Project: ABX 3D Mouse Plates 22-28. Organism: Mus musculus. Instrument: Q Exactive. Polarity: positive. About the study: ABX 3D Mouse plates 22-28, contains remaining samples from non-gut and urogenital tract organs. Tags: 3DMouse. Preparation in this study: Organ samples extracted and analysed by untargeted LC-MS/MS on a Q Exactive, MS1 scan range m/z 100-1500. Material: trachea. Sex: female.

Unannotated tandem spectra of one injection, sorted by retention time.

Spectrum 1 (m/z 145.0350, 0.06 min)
84.960=10.09 / 97.008=5.02 / 104.008=4.02 / 118.967=3.96 / 121.966=14.45 / 122.019=100.00

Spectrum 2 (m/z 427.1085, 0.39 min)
136.062=32.28 / 159.028=100.00 / 291.069=31.91

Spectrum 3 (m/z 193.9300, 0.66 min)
58.066=27.90 / 84.960=6.57 / 135.044=100.00 / 170.914=8.75 / 188.924=28.64 / 193.930=18.21

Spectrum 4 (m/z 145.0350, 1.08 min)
84.960=11.87 / 97.008=6.49 / 104.008=3.53 / 121.966=6.58 / 122.019=100.00

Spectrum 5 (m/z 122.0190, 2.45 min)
60.987=2.63 / 72.937=1.61 / 78.997=5.01 / 80.049=1.03 / 80.945=3.75 / 80.993=0.78 / 97.008=21.42 / 99.003=4.62 / 100.024=0.96 / 104.009=3.00 / 116.966=7.11 / 120.023=0.73 / 122.019=100.00

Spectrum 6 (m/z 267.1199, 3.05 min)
110.957=59.80 / 167.097=72.22 / 168.988=100.00 / 210.797=58.46 / 261.955=64.48

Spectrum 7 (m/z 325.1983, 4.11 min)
64.978=5.57 / 108.044=6.80 / 156.011=8.80 / 273.740=5.49 / 325.197=100.00

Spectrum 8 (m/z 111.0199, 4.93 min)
70.942=29.52 / 70.958=6.10 / 87.004=25.61 / 88.004=100.00 / 88.952=9.07 / 89.002=30.52 / 97.009=44.36 / 98.007=14.87

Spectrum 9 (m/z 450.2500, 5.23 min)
88.006=8.27 / 145.096=8.89 / 153.171=8.65 / 182.068=8.53 / 269.100=12.11 / 321.167=15.13 / 405.223=10.04 / 424.354=10.48 / 450.252=100.00

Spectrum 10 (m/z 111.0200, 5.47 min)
70.942=33.52 / 70.958=4.82 / 77.999=7.50 / 87.004=46.63 / 88.004=100.00 / 88.952=11.57 / 89.002=20.90 / 96.009=3.94 / 97.009=43.09 / 98.007=9.02

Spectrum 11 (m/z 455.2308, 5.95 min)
84.946=5.80 / 317.179=47.92 / 318.183=6.31 / 335.188=100.00 / 353.197=9.62 / 409.229=11.22

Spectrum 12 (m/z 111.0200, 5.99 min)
70.942=15.82 / 70.958=3.02 / 77.999=6.26 / 87.004=36.04 / 88.004=100.00 / 88.952=5.02 / 89.002=24.40 / 96.009=3.04 / 97.009=42.41 / 98.007=9.95

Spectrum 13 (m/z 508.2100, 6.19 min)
67.055=5.30 / 129.910=4.87 / 176.892=5.81 / 195.945=9.76 / 213.956=100.00 / 269.982=43.82 / 367.322=39.84 / 410.341=6.62 / 426.493=5.52

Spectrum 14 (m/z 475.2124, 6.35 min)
55.978=2.86 / 133.913=3.29 / 134.169=3.17 / 136.931=20.29 / 154.942=29.93 / 157.943=4.32 / 172.952=49.15 / 190.963=6.21 / 210.967=27.83 / 227.769=4.10 / 228.978=30.86 / 321.210=7.60 / 339.219=8.04 / 433.206=5.46 / 457.204=16.31 / 475.213=100.00

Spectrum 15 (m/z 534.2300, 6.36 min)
60.076=5.00 / 75.072=6.83 / 104.107=6.57 / 122.960=5.94 / 208.928=8.72 / 213.956=100.00 / 226.940=34.28 / 269.981=42.75 / 417.149=7.81 / 471.159=14.59 / 473.177=37.55 / 491.184=28.05

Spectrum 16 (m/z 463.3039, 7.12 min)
71.086=6.40 / 81.033=10.05 / 81.070=8.22 / 119.079=6.13 / 197.020=21.48 / 463.300=100.00

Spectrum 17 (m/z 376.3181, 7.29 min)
74.316=2.24 / 82.732=2.42 / 84.960=3.87 / 87.148=2.22 / 104.689=2.20 / 127.467=2.57 / 196.274=2.51 / 236.628=2.27 / 252.644=2.38 / 376.318=100.00

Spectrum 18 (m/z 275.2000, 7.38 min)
70.065=6.22 / 74.948=6.03 / 88.076=13.68 / 89.990=6.46 / 95.085=6.91 / 137.096=12.09 / 138.869=7.47 / 159.117=10.36 / 177.127=9.08 / 256.263=10.68 / 257.190=14.30 / 275.199=100.00

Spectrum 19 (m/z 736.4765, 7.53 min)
86.096=12.42 / 184.073=100.00 / 185.076=11.36

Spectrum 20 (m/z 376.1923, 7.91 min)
112.028=3.29 / 333.151=17.75 / 334.168=4.28 / 335.128=4.68 / 335.166=100.00 / 336.169=10.01 / 339.220=3.01

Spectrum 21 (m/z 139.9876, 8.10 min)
57.935=15.59 / 72.937=3.06 / 74.097=16.76 / 98.961=8.02 / 116.972=100.00 / 139.988=5.22

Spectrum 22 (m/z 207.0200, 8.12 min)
115.964=100.00 / 116.972=6.70 / 133.974=28.61 / 165.114=4.39 / 165.991=7.79 / 184.001=13.13

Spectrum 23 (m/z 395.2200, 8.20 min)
53.047=3.72 / 72.937=5.09 / 116.972=24.56 / 116.984=23.49 / 131.000=9.84 / 140.000=7.09 / 143.000=7.98 / 145.015=19.85 / 157.016=7.54 / 158.995=36.62 / 170.995=12.06 / 173.010=50.44 / 174.990=64.21 / 177.005=37.18 / 181.051=7.50 / 185.011=8.93 / 187.026=11.05 / 189.005=50.78 / 195.068=7.70 / 199.026=9.04 / 203.021=27.08 / 209.084=8.27 / 313.165=41.19 / 330.179=22.94 / 331.177=100.00 / 332.177=5.91 / 349.189=49.80 / 354.193=6.38

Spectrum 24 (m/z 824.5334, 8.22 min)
60.028=4.78 / 74.012=5.65 / 79.009=4.72 / 86.097=58.94 / 90.976=5.81 / 112.143=5.49 / 146.982=100.00 / 156.905=5.69 / 184.073=99.95 / 456.808=6.92

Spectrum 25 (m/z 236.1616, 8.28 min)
90.977=10.35 / 135.843=6.74 / 213.012=12.43 / 236.162=100.00

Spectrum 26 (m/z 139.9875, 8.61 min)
57.935=15.83 / 72.937=3.12 / 74.097=16.31 / 98.961=8.72 / 116.972=100.00 / 139.988=4.49

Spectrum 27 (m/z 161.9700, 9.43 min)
57.081=57.95 / 121.076=100.00

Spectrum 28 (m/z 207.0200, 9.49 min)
115.964=100.00 / 116.053=3.25 / 133.974=24.69 / 165.113=10.99 / 165.991=5.41 / 184.001=13.34

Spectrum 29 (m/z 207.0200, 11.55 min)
115.964=100.00 / 133.974=22.91 / 156.990=3.48 / 165.991=6.31 / 184.001=10.64

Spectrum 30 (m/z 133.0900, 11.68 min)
54.974=5.21 / 59.931=10.39 / 64.928=83.98 / 73.978=5.14 / 89.002=55.08 / 89.060=100.00 / 98.007=12.10 / 118.967=8.59 / 123.964=94.82

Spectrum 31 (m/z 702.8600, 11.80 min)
90.977=50.49 / 158.964=51.56 / 226.951=100.00 / 294.940=4.61 / 362.927=11.25

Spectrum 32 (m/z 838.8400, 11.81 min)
90.976=56.20 / 158.964=60.45 / 226.951=100.00 / 281.317=5.18 / 362.927=18.18 / 424.876=4.43 / 430.911=7.03 / 444.772=4.45 / 518.985=4.12 / 765.022=4.53
